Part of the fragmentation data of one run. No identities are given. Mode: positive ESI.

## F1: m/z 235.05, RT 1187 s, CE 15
- 56.89 [62]
- 87.64 [57]
- 139.70 [37]
- 155.55 [100]
- 166.94 [32]
- 178.98 [49]
- 187.84 [81]
- 208.99 [34]
- 209.91 [28]
- 215.34 [51]
- 235.05 [75]

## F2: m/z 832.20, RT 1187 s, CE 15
- 73.05 [21]
- 147.06 [27]
- 207.03 [23]
- 221.08 [59]
- 266.99 [40]
- 281.04 [65]
- 282.04 [26]
- 341.01 [27]
- 355.06 [100]
- 356.05 [27]
- 357.05 [33]
- 415.02 [29]
- 429.07 [26]
- 832.20 [28]

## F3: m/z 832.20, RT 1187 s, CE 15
- 73.05 [16]
- 147.06 [22]
- 221.08 [37]
- 266.99 [26]
- 281.04 [75]
- 282.04 [16]
- 341.01 [23]
- 343.00 [10]
- 355.06 [100]
- 356.06 [30]
- 357.06 [29]
- 429.07 [11]
- 503.09 [14]
- 832.20 [18]

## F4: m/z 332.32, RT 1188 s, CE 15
- 53.76 [4]
- 58.22 [4]
- 91.05 [42]
- 95.92 [4]
- 128.43 [3]
- 134.53 [4]
- 138.95 [3]
- 157.26 [4]
- 158.68 [4]
- 162.98 [5]
- 174.98 [4]
- 240.26 [71]
- 241.27 [8]
- 332.32 [100]

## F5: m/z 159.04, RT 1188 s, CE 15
- 54.68 [29]
- 77.54 [35]
- 104.21 [29]
- 113.01 [42]
- 115.02 [44]
- 118.00 [100]
- 131.01 [33]
- 139.10 [29]
- 143.07 [56]
- 159.04 [31]

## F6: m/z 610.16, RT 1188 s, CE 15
- 73.05 [16]
- 221.08 [39]
- 222.08 [10]
- 265.01 [10]
- 266.99 [75]
- 267.99 [10]
- 281.04 [53]
- 282.04 [10]
- 326.95 [11]
- 355.06 [100]
- 356.06 [34]
- 357.05 [12]
- 400.97 [19]
- 610.15 [11]

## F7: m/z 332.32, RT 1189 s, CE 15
- 91.05 [43]
- 92.06 [6]
- 119.08 [4]
- 138.95 [3]
- 148.97 [3]
- 181.00 [3]
- 190.98 [6]
- 200.99 [4]
- 204.08 [2]
- 240.26 [28]
- 240.26 [68]
- 241.25 [5]
- 241.27 [15]
- 332.32 [100]

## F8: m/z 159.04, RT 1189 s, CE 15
- 62.99 [43]
- 67.05 [45]
- 95.29 [44]
- 103.02 [100]
- 117.00 [88]
- 129.04 [70]

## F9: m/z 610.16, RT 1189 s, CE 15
- 73.05 [10]
- 147.06 [17]
- 207.03 [8]
- 221.08 [30]
- 266.99 [55]
- 267.99 [12]
- 268.99 [9]
- 281.04 [35]
- 282.04 [15]
- 355.06 [100]
- 356.06 [38]
- 357.06 [26]
- 400.97 [23]
- 610.15 [10]

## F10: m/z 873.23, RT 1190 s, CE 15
- 330.98 [85]
- 356.64 [67]
- 370.99 [58]
- 419.54 [100]
- 472.54 [59]
- 494.51 [76]
- 555.64 [56]
- 559.22 [56]
- 707.69 [63]
- 735.67 [69]
- 772.70 [89]
- 832.77 [57]
- 841.02 [60]
- 869.19 [76]

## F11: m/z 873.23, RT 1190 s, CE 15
- 340.04 [37]
- 366.03 [26]
- 408.39 [21]
- 445.04 [25]
- 446.03 [25]
- 577.49 [24]
- 639.42 [100]
- 648.27 [41]
- 678.01 [30]
- 702.21 [22]
- 730.11 [42]
- 748.13 [24]
- 794.57 [23]
- 845.72 [50]

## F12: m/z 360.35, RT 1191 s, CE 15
- 59.25 [8]
- 91.05 [10]
- 99.04 [10]
- 121.93 [11]
- 127.07 [10]
- 177.84 [12]
- 193.97 [8]
- 268.29 [56]
- 269.29 [11]
- 324.59 [10]
- 344.73 [9]
- 347.98 [8]
- 353.65 [9]
- 360.35 [100]

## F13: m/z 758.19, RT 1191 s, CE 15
- 147.06 [25]
- 207.03 [18]
- 221.08 [25]
- 281.04 [100]
- 282.04 [27]
- 283.04 [11]
- 326.95 [14]
- 341.01 [42]
- 342.01 [15]
- 355.06 [22]
- 415.02 [15]
- 429.07 [22]
- 503.09 [15]
- 758.19 [23]

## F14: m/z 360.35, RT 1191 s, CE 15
- 70.52 [7]
- 91.05 [30]
- 92.05 [3]
- 134.20 [5]
- 169.72 [5]
- 260.99 [7]
- 268.29 [54]
- 268.30 [16]
- 269.29 [14]
- 269.30 [4]
- 273.16 [5]
- 283.13 [5]
- 348.56 [4]
- 360.35 [100]

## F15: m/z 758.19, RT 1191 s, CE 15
- 221.08 [19]
- 281.04 [100]
- 282.04 [22]
- 283.04 [16]
- 326.95 [21]
- 341.00 [47]
- 342.01 [14]
- 343.00 [16]
- 355.06 [25]
- 415.02 [30]
- 430.07 [16]
- 505.08 [16]
- 758.18 [17]
- 758.19 [14]

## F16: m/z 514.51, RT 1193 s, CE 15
- 53.29 [15]
- 65.39 [14]
- 86.94 [16]
- 95.52 [16]
- 105.06 [14]
- 198.05 [16]
- 215.51 [19]
- 240.26 [42]
- 267.23 [14]
- 346.21 [15]
- 402.22 [16]
- 422.45 [48]
- 514.51 [100]
- 514.52 [14]

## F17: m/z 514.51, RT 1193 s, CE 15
- 105.16 [5]
- 245.55 [6]
- 268.29 [6]
- 314.24 [7]
- 383.76 [5]
- 386.28 [9]
- 401.22 [5]
- 422.45 [31]
- 423.45 [13]
- 423.46 [7]
- 423.96 [8]
- 475.86 [7]
- 504.19 [6]
- 514.51 [100]

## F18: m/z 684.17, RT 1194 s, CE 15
- 73.05 [15]
- 147.06 [20]
- 207.03 [35]
- 221.08 [45]
- 266.99 [22]
- 281.04 [30]
- 341.01 [100]
- 342.01 [26]
- 343.00 [13]
- 355.06 [31]
- 400.97 [14]
- 429.07 [69]
- 430.07 [23]
- 684.17 [39]

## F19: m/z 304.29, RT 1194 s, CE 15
- 91.05 [19]
- 95.25 [6]
- 103.69 [7]
- 148.70 [7]
- 212.23 [89]
- 213.23 [35]
- 213.24 [11]
- 221.00 [24]
- 224.93 [9]
- 260.57 [16]
- 271.01 [9]
- 272.64 [7]
- 304.29 [100]
- 304.39 [8]

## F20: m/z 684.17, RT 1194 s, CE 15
- 147.06 [38]
- 207.03 [54]
- 221.08 [52]
- 266.99 [25]
- 281.04 [47]
- 324.98 [24]
- 341.01 [100]
- 341.01 [39]
- 342.01 [38]
- 355.06 [46]
- 429.07 [92]
- 430.07 [32]
- 431.07 [24]
- 684.17 [38]

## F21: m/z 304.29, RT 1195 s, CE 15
- 91.05 [56]
- 139.95 [6]
- 140.25 [5]
- 178.54 [7]
- 212.23 [95]
- 212.24 [33]
- 212.73 [5]
- 222.68 [7]
- 251.96 [8]
- 267.01 [6]
- 268.97 [6]
- 304.29 [86]
- 304.29 [100]

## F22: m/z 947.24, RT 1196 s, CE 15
- 58.70 [78]
- 75.94 [66]
- 112.76 [61]
- 134.90 [67]
- 183.30 [96]
- 224.22 [60]
- 397.02 [100]
- 500.50 [61]
- 827.90 [73]
- 833.20 [67]
- 844.27 [63]
- 845.13 [61]
- 862.07 [70]
- 936.37 [71]

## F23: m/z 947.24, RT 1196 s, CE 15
- 297.11 [71]
- 379.07 [100]
- 460.74 [69]
- 477.86 [62]
- 550.57 [88]
- 561.24 [53]
- 627.10 [52]
- 636.98 [54]
- 721.38 [56]
- 733.77 [65]
- 749.88 [54]
- 766.10 [65]
- 901.28 [58]
- 947.24 [58]

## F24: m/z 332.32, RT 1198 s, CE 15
- 56.89 [2]
- 63.07 [3]
- 69.67 [2]
- 86.82 [2]
- 91.05 [23]
- 92.06 [3]
- 94.00 [3]
- 138.95 [5]
- 140.96 [2]
- 240.26 [53]
- 241.26 [6]
- 241.27 [9]
- 262.82 [2]
- 332.32 [100]

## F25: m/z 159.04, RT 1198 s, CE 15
- 62.95 [23]
- 85.65 [36]
- 95.38 [16]
- 100.56 [33]
- 103.02 [48]
- 105.00 [15]
- 115.02 [14]
- 115.99 [100]
- 117.00 [20]
- 121.26 [15]
- 145.00 [17]

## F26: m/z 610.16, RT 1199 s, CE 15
- 73.05 [9]
- 147.06 [14]
- 221.08 [41]
- 266.99 [64]
- 267.99 [20]
- 268.99 [11]
- 281.05 [35]
- 282.04 [18]
- 326.95 [26]
- 355.06 [100]
- 356.06 [36]
- 357.05 [24]
- 400.97 [26]
- 610.16 [9]

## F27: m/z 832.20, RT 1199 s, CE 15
- 73.05 [12]
- 147.06 [32]
- 207.03 [15]
- 221.07 [15]
- 221.08 [39]
- 222.08 [13]
- 266.99 [36]
- 281.04 [89]
- 282.04 [18]
- 341.01 [30]
- 355.06 [100]
- 356.06 [42]
- 357.05 [13]
- 832.20 [42]

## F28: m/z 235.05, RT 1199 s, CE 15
- 147.35 [100]
- 231.10 [43]

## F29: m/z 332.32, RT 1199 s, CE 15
- 91.05 [22]
- 92.06 [2]
- 119.08 [1]
- 122.95 [4]
- 138.95 [2]
- 156.96 [2]
- 198.98 [1]
- 201.00 [1]
- 240.26 [43]
- 240.70 [1]
- 241.26 [3]
- 241.27 [6]
- 326.74 [1]
- 332.32 [100]

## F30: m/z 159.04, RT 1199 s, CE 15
- 117.00 [63]
- 141.04 [60]
- 144.58 [100]

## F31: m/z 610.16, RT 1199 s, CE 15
- 73.05 [6]
- 147.06 [20]
- 221.08 [28]
- 266.99 [45]
- 267.00 [14]
- 267.99 [9]
- 281.04 [24]
- 282.05 [5]
- 326.96 [6]
- 355.06 [100]
- 356.06 [20]
- 357.05 [14]
- 400.97 [17]
- 610.16 [6]

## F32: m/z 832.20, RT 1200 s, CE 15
- 149.04 [9]
- 207.03 [20]
- 221.08 [61]
- 222.08 [15]
- 266.99 [30]
- 281.04 [58]
- 282.04 [16]
- 326.95 [12]
- 341.01 [18]
- 355.06 [100]
- 356.06 [34]
- 357.06 [23]
- 430.07 [13]
- 832.20 [20]

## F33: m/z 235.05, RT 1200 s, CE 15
- 170.99 [50]
- 192.97 [100]

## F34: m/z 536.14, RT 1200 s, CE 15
- 113.04 [11]
- 131.39 [9]
- 147.06 [20]
- 164.01 [10]
- 214.30 [11]
- 221.08 [11]
- 243.75 [9]
- 258.97 [10]
- 265.01 [21]
- 281.04 [100]
- 282.04 [24]
- 326.96 [24]
- 503.09 [13]
- 527.54 [10]

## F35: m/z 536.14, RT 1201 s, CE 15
- 147.06 [13]
- 148.06 [6]
- 149.04 [7]
- 207.03 [6]
- 221.08 [10]
- 248.98 [7]
- 281.04 [100]
- 282.03 [11]
- 282.04 [23]
- 283.04 [15]
- 326.96 [26]
- 328.95 [7]
- 328.95 [10]
- 415.02 [8]

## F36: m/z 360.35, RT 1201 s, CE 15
- 58.45 [9]
- 69.10 [10]
- 75.07 [9]
- 91.05 [20]
- 104.74 [9]
- 111.30 [10]
- 137.21 [13]
- 164.47 [8]
- 181.91 [9]
- 200.91 [10]
- 254.80 [13]
- 268.29 [86]
- 269.07 [11]
- 360.35 [100]

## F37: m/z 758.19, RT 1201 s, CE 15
- 147.06 [23]
- 207.03 [14]
- 221.08 [24]
- 281.04 [100]
- 282.04 [18]
- 326.96 [18]
- 341.01 [52]
- 342.00 [13]
- 355.06 [21]
- 415.02 [24]
- 429.07 [16]
- 503.09 [12]
- 504.09 [15]
- 758.19 [30]

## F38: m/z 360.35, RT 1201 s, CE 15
- 91.05 [20]
- 94.76 [8]
- 110.07 [3]
- 119.09 [4]
- 186.21 [3]
- 239.49 [3]
- 261.07 [3]
- 261.26 [3]
- 268.29 [18]
- 270.60 [2]
- 284.03 [7]
- 323.48 [4]
- 360.27 [3]
- 360.35 [100]

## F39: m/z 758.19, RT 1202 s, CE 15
- 147.06 [27]
- 207.03 [16]
- 221.08 [20]
- 281.04 [100]
- 282.04 [19]
- 283.04 [11]
- 326.95 [24]
- 341.00 [13]
- 341.01 [13]
- 342.01 [14]
- 415.02 [17]
- 429.07 [24]
- 758.18 [12]
- 758.19 [14]

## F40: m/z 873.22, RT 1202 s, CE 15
- 156.69 [47]
- 189.50 [51]
- 237.87 [49]
- 259.07 [61]
- 312.54 [60]
- 332.59 [52]
- 383.74 [49]
- 403.46 [53]
- 625.79 [66]
- 674.68 [48]
- 804.22 [58]
- 811.07 [100]
- 869.59 [54]
- 873.23 [47]

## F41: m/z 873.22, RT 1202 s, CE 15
- 183.99 [80]
- 245.09 [60]
- 338.13 [66]
- 419.54 [83]
- 445.04 [100]
- 446.53 [92]
- 452.21 [77]
- 472.53 [63]
- 497.27 [72]
- 527.06 [62]
- 544.02 [72]
- 619.89 [66]
- 716.29 [61]
- 726.49 [68]

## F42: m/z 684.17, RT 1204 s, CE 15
- 147.06 [27]
- 207.03 [25]
- 221.08 [48]
- 266.99 [27]
- 281.04 [18]
- 324.98 [13]
- 341.01 [100]
- 342.00 [29]
- 343.01 [12]
- 355.06 [27]
- 400.97 [17]
- 429.07 [47]
- 430.07 [17]
- 684.17 [23]

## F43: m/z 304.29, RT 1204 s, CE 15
- 58.06 [8]
- 85.55 [19]
- 91.05 [84]
- 92.06 [10]
- 101.94 [8]
- 114.62 [12]
- 130.48 [26]
- 153.72 [8]
- 189.40 [8]
- 212.23 [79]
- 247.96 [10]
- 266.87 [23]
- 304.29 [100]
- 304.30 [39]

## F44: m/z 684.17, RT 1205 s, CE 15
- 147.06 [28]
- 207.03 [32]
- 221.08 [37]
- 266.99 [17]
- 341.01 [100]
- 342.01 [44]
- 343.00 [22]
- 355.06 [50]
- 356.06 [18]
- 400.97 [25]
- 429.07 [77]
- 430.07 [26]
- 431.07 [19]
- 684.17 [32]

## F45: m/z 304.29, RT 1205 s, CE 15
- 91.05 [30]
- 91.26 [11]
- 173.18 [8]
- 192.77 [7]
- 210.98 [6]
- 212.23 [16]
- 212.40 [7]
- 213.23 [10]
- 213.57 [6]
- 244.06 [9]
- 293.53 [15]
- 304.29 [100]

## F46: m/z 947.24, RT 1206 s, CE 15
- 219.70 [73]
- 338.38 [80]
- 425.70 [77]
- 441.37 [84]
- 481.93 [70]
- 499.79 [71]
- 585.88 [85]
- 714.70 [87]
- 733.28 [86]
- 755.18 [65]
- 799.34 [67]
- 872.41 [89]
- 913.64 [100]
- 927.86 [73]

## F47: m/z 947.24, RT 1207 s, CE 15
- 89.33 [40]
- 104.46 [26]
- 188.49 [26]
- 266.58 [48]
- 637.85 [31]
- 723.36 [35]
- 751.16 [27]
- 779.45 [29]
- 790.06 [53]
- 860.44 [34]
- 885.37 [28]
- 902.36 [26]
- 907.90 [100]
- 912.04 [51]

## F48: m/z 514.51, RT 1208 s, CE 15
- 60.30 [16]
- 73.32 [12]
- 91.72 [10]
- 112.81 [14]
- 127.83 [13]
- 187.99 [10]
- 240.26 [40]
- 269.80 [16]
- 293.73 [18]
- 379.67 [13]
- 420.66 [11]
- 422.46 [43]
- 446.15 [20]
- 514.51 [100]

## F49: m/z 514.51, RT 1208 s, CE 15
- 195.32 [6]
- 226.25 [8]
- 240.26 [12]
- 246.48 [5]
- 267.58 [7]
- 371.85 [6]
- 379.53 [8]
- 406.34 [5]
- 422.46 [44]
- 423.46 [37]
- 468.46 [5]
- 484.25 [7]
- 514.51 [100]
- 514.54 [6]

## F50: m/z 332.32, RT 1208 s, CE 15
- 54.40 [3]
- 58.82 [3]
- 86.21 [3]
- 91.05 [34]
- 106.07 [3]
- 196.72 [3]
- 240.26 [52]
- 241.26 [10]
- 261.05 [3]
- 274.23 [3]
- 284.35 [3]
- 313.92 [6]
- 321.94 [3]
- 332.32 [100]

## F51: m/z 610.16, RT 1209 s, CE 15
- 73.05 [14]
- 147.06 [30]
- 221.08 [50]
- 266.99 [85]
- 267.99 [19]
- 268.99 [13]
- 281.04 [81]
- 282.04 [12]
- 355.06 [100]
- 356.06 [60]
- 357.06 [17]
- 400.97 [21]
- 402.97 [11]
- 610.16 [15]

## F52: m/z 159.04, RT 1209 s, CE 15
- 60.89 [48]
- 123.02 [100]
- 124.69 [69]
- 141.03 [36]

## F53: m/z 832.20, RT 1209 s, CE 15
- 73.05 [14]
- 147.06 [21]
- 207.03 [17]
- 221.08 [63]
- 266.99 [28]
- 281.04 [60]
- 283.04 [15]
- 341.00 [32]
- 355.06 [100]
- 356.06 [46]
- 400.97 [24]
- 415.02 [13]
- 429.07 [15]
- 832.20 [18]

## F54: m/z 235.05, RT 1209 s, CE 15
- 89.33 [20]
- 122.95 [27]
- 180.97 [100]
- 194.97 [49]
- 210.89 [29]
- 210.92 [28]
- 235.06 [21]

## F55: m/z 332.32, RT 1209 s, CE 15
- 91.05 [22]
- 122.95 [2]
- 138.95 [11]
- 156.96 [3]
- 174.98 [2]
- 178.98 [2]
- 188.70 [2]
- 195.49 [2]
- 201.00 [3]
- 219.01 [2]
- 240.26 [71]
- 241.26 [7]
- 241.27 [3]
- 332.32 [100]

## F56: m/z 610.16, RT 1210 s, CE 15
- 73.05 [12]
- 147.06 [31]
- 221.08 [44]
- 223.08 [11]
- 266.99 [65]
- 267.99 [28]
- 281.04 [31]
- 326.95 [11]
- 355.06 [100]
- 356.06 [38]
- 357.05 [23]
- 400.97 [23]
- 415.02 [14]
- 610.15 [16]

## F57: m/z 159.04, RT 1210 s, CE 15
- 71.05 [77]
- 100.00 [100]
- 101.01 [50]
- 112.03 [56]
- 116.20 [50]
- 121.69 [70]

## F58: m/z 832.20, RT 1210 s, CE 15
- 73.05 [10]
- 207.03 [13]
- 221.08 [42]
- 266.99 [17]
- 281.04 [100]
- 282.04 [27]
- 326.96 [11]
- 341.00 [25]
- 355.06 [98]
- 356.06 [50]
- 357.05 [19]
- 429.07 [13]
- 505.09 [8]
- 832.20 [42]

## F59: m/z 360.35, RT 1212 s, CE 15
- 54.09 [9]
- 86.56 [8]
- 108.63 [9]
- 148.73 [10]
- 154.56 [11]
- 154.80 [10]
- 166.67 [8]
- 204.45 [9]
- 220.56 [8]
- 268.29 [41]
- 279.87 [10]
- 293.81 [13]
- 353.61 [10]
- 360.35 [100]

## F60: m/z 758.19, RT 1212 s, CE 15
- 147.06 [26]
- 221.08 [22]
- 222.08 [12]
- 281.04 [100]
- 282.04 [25]
- 283.04 [13]
- 326.95 [17]
- 341.01 [38]
- 342.01 [14]
- 343.00 [12]
- 355.06 [10]
- 429.07 [14]
- 503.09 [12]
- 758.19 [32]

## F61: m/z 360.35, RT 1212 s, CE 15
- 85.13 [2]
- 91.05 [14]
- 91.25 [2]
- 92.06 [3]
- 93.06 [3]
- 212.20 [6]
- 241.81 [3]
- 268.29 [62]
- 268.79 [3]
- 269.29 [2]
- 286.30 [3]
- 295.68 [8]
- 357.94 [3]
- 360.35 [100]

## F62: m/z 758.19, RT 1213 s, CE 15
- 147.06 [27]
- 207.03 [12]
- 221.08 [23]
- 266.99 [16]
- 281.04 [100]
- 282.04 [24]
- 283.04 [17]
- 326.96 [14]
- 341.01 [57]
- 342.01 [11]
- 429.07 [10]
- 503.09 [24]
- 504.09 [10]
- 758.19 [27]

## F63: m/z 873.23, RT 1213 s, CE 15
- 97.59 [61]
- 120.10 [66]
- 222.92 [61]
- 223.18 [49]
- 353.42 [50]
- 425.53 [47]
- 430.54 [49]
- 430.83 [82]
- 455.26 [46]
- 580.20 [47]
- 663.96 [55]
- 726.23 [51]
- 745.78 [61]
- 788.08 [100]

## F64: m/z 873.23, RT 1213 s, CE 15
- 219.12 [44]
- 286.03 [58]
- 349.98 [51]
- 436.53 [98]
- 446.04 [100]
- 448.03 [44]
- 501.03 [41]
- 547.28 [54]
- 566.97 [59]
- 578.79 [68]
- 717.27 [40]
- 758.93 [40]
- 788.88 [52]
- 819.80 [39]

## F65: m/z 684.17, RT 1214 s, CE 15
- 147.06 [17]
- 207.03 [27]
- 221.08 [25]
- 266.99 [23]
- 281.04 [24]
- 324.98 [12]
- 341.01 [100]
- 342.01 [35]
- 355.06 [37]
- 357.05 [11]
- 429.07 [42]
- 430.07 [19]
- 431.07 [15]
- 684.17 [22]

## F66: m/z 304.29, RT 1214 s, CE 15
- 91.05 [20]
- 91.06 [7]
- 117.00 [6]
- 173.37 [8]
- 212.23 [54]
- 215.63 [7]
- 226.24 [6]
- 237.02 [14]
- 241.72 [5]
- 257.70 [7]
- 268.87 [8]
- 272.24 [19]
- 298.81 [7]
- 304.29 [100]

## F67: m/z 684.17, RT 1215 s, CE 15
- 147.06 [18]
- 207.03 [29]
- 221.08 [20]
- 221.08 [11]
- 266.99 [19]
- 281.04 [16]
- 341.01 [100]
- 342.00 [30]
- 343.01 [11]
- 355.06 [36]
- 356.06 [13]
- 429.07 [45]
- 430.07 [12]
- 684.17 [20]

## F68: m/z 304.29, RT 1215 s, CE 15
- 64.72 [7]
- 73.69 [8]
- 91.05 [6]
- 91.25 [12]
- 117.10 [7]
- 148.99 [8]
- 211.19 [8]
- 212.23 [70]
- 212.24 [10]
- 219.00 [17]
- 248.98 [7]
- 276.16 [11]
- 290.15 [8]
- 304.29 [100]

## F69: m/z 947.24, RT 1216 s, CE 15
- 75.64 [57]
- 84.47 [100]
- 124.46 [52]
- 154.71 [69]
- 364.84 [54]
- 428.00 [63]
- 458.09 [48]
- 467.44 [52]
- 511.07 [56]
- 559.87 [69]
- 597.00 [50]
- 597.08 [52]
- 799.38 [55]
- 800.17 [51]

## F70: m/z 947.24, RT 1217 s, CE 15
- 202.99 [59]
- 231.24 [53]
- 364.70 [59]
- 445.05 [50]
- 455.86 [78]
- 462.98 [75]
- 488.70 [63]
- 563.73 [62]
- 568.75 [50]
- 643.94 [56]
- 689.90 [54]
- 705.44 [52]
- 866.49 [71]
- 927.48 [100]

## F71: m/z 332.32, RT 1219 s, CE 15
- 52.05 [2]
- 52.21 [2]
- 56.03 [2]
- 75.28 [2]
- 91.05 [22]
- 102.38 [2]
- 112.91 [2]
- 202.98 [2]
- 240.26 [51]
- 241.27 [15]
- 242.27 [2]
- 285.47 [3]
- 296.55 [3]
- 332.32 [100]

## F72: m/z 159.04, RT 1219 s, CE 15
- 87.03 [100]
- 98.49 [68]
- 118.48 [97]
- 146.31 [80]

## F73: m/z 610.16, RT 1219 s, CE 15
- 147.06 [28]
- 221.08 [47]
- 222.08 [13]
- 266.99 [73]
- 267.99 [18]
- 268.99 [11]
- 281.04 [55]
- 282.04 [11]
- 283.04 [15]
- 355.06 [100]
- 356.05 [12]
- 356.06 [22]
- 357.05 [21]
- 400.97 [20]

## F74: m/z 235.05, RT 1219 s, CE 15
- 50.06 [31]
- 76.01 [36]
- 91.56 [36]
- 103.05 [78]
- 105.23 [32]
- 129.57 [24]
- 152.11 [32]
- 171.48 [100]
- 174.10 [27]
- 195.25 [46]
- 208.06 [25]

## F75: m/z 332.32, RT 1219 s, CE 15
- 65.04 [3]
- 91.05 [27]
- 91.16 [1]
- 92.06 [3]
- 138.95 [4]
- 164.96 [2]
- 219.01 [5]
- 240.26 [19]
- 240.26 [54]
- 241.26 [6]
- 241.27 [5]
- 242.27 [2]
- 257.04 [1]
- 332.32 [100]

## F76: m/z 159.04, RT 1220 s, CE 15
- 54.27 [84]
- 83.07 [100]
- 112.59 [41]

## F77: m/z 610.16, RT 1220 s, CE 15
- 73.05 [11]
- 147.06 [12]
- 221.08 [51]
- 222.08 [10]
- 266.99 [64]
- 267.99 [25]
- 281.04 [45]
- 282.04 [21]
- 326.95 [9]
- 355.06 [100]
- 356.06 [45]
- 357.06 [31]
- 400.97 [13]
- 401.97 [10]

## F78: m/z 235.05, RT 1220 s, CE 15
- 82.47 [65]
- 118.14 [45]
- 153.14 [82]
- 195.07 [100]
- 218.72 [50]

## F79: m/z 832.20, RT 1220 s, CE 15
- 73.05 [18]
- 135.58 [15]
- 221.08 [53]
- 222.08 [19]
- 266.99 [30]
- 281.04 [73]
- 281.05 [20]
- 341.00 [27]
- 355.06 [100]
- 356.06 [34]
- 357.05 [29]
- 400.97 [14]
- 541.60 [15]
- 832.20 [28]

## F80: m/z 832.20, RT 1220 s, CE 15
- 73.05 [19]
- 207.03 [26]
- 221.08 [49]
- 222.08 [12]
- 266.99 [18]
- 281.04 [77]
- 282.04 [22]
- 283.04 [11]
- 341.00 [24]
- 355.06 [100]
- 356.05 [29]
- 356.06 [11]
- 357.05 [17]
- 832.20 [34]

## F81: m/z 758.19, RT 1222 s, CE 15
- 147.06 [16]
- 207.03 [15]
- 221.08 [22]
- 281.04 [100]
- 282.04 [19]
- 283.04 [11]
- 326.96 [17]
- 341.00 [41]
- 342.00 [11]
- 355.06 [19]
- 415.02 [16]
- 429.07 [12]
- 503.09 [15]
- 758.19 [11]

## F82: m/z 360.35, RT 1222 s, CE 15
- 80.41 [3]
- 91.05 [11]
- 120.03 [5]
- 139.47 [3]
- 158.62 [3]
- 193.98 [6]
- 243.75 [3]
- 261.14 [3]
- 262.68 [3]
- 268.29 [36]
- 269.30 [14]
- 279.13 [3]
- 348.58 [4]
- 360.35 [100]

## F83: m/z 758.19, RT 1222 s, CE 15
- 147.06 [21]
- 207.03 [23]
- 221.08 [29]
- 222.08 [13]
- 281.04 [100]
- 282.04 [27]
- 283.04 [10]
- 326.95 [15]
- 341.01 [38]
- 342.01 [11]
- 415.02 [20]
- 429.07 [16]
- 503.09 [11]
- 758.19 [34]

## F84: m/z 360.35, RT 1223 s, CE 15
- 59.06 [5]
- 91.05 [29]
- 154.73 [6]
- 166.57 [6]
- 235.22 [3]
- 245.13 [13]
- 267.81 [3]
- 268.29 [96]
- 269.30 [3]
- 303.92 [4]
- 328.17 [3]
- 336.90 [5]
- 347.15 [4]
- 360.35 [100]

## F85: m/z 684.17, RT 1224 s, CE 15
- 147.06 [23]
- 207.03 [24]
- 221.08 [22]
- 222.08 [10]
- 266.99 [25]
- 281.04 [16]
- 341.01 [100]
- 342.00 [26]
- 355.06 [27]
- 429.07 [50]
- 429.08 [19]
- 430.07 [22]
- 431.07 [11]
- 684.17 [24]

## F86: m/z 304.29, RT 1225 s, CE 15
- 56.93 [11]
- 91.05 [23]
- 104.02 [10]
- 168.24 [10]
- 203.72 [10]
- 212.23 [100]
- 227.26 [20]
- 246.42 [15]
- 249.22 [17]
- 250.96 [10]
- 255.93 [10]
- 266.99 [10]
- 291.24 [13]
- 304.29 [74]

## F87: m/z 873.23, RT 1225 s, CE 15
- 312.04 [54]
- 336.33 [74]
- 339.04 [100]
- 340.04 [55]
- 340.52 [47]
- 341.04 [46]
- 350.22 [53]
- 392.04 [61]
- 393.04 [98]
- 444.03 [41]
- 447.03 [61]
- 487.63 [42]
- 499.03 [50]
- 526.52 [73]

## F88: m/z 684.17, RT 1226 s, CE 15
- 147.06 [25]
- 207.03 [38]
- 221.08 [45]
- 266.99 [19]
- 281.04 [35]
- 341.01 [100]
- 342.01 [46]
- 343.00 [19]
- 355.06 [56]
- 400.97 [16]
- 429.07 [67]
- 430.07 [31]
- 431.07 [23]
- 684.17 [45]

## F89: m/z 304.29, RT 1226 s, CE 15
- 65.04 [11]
- 91.05 [43]
- 112.10 [6]
- 120.08 [4]
- 133.00 [15]
- 192.98 [4]
- 204.00 [4]
- 212.23 [9]
- 212.23 [19]
- 213.24 [17]
- 219.01 [7]
- 248.98 [12]
- 304.29 [100]

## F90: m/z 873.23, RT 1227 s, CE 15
- 230.10 [68]
- 267.05 [38]
- 285.04 [56]
- 286.04 [64]
- 312.54 [73]
- 417.54 [52]
- 418.54 [38]
- 419.53 [100]
- 445.04 [40]
- 447.70 [41]
- 448.03 [91]
- 471.53 [54]
- 546.73 [36]
- 553.03 [43]

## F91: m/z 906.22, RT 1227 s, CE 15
- 73.05 [15]
- 147.06 [17]
- 207.03 [26]
- 221.08 [45]
- 222.08 [17]
- 281.04 [36]
- 341.00 [22]
- 341.01 [42]
- 342.00 [17]
- 355.06 [100]
- 429.07 [45]
- 430.07 [46]
- 627.81 [17]
- 906.22 [26]

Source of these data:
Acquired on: Waters SYNAPT G2-S
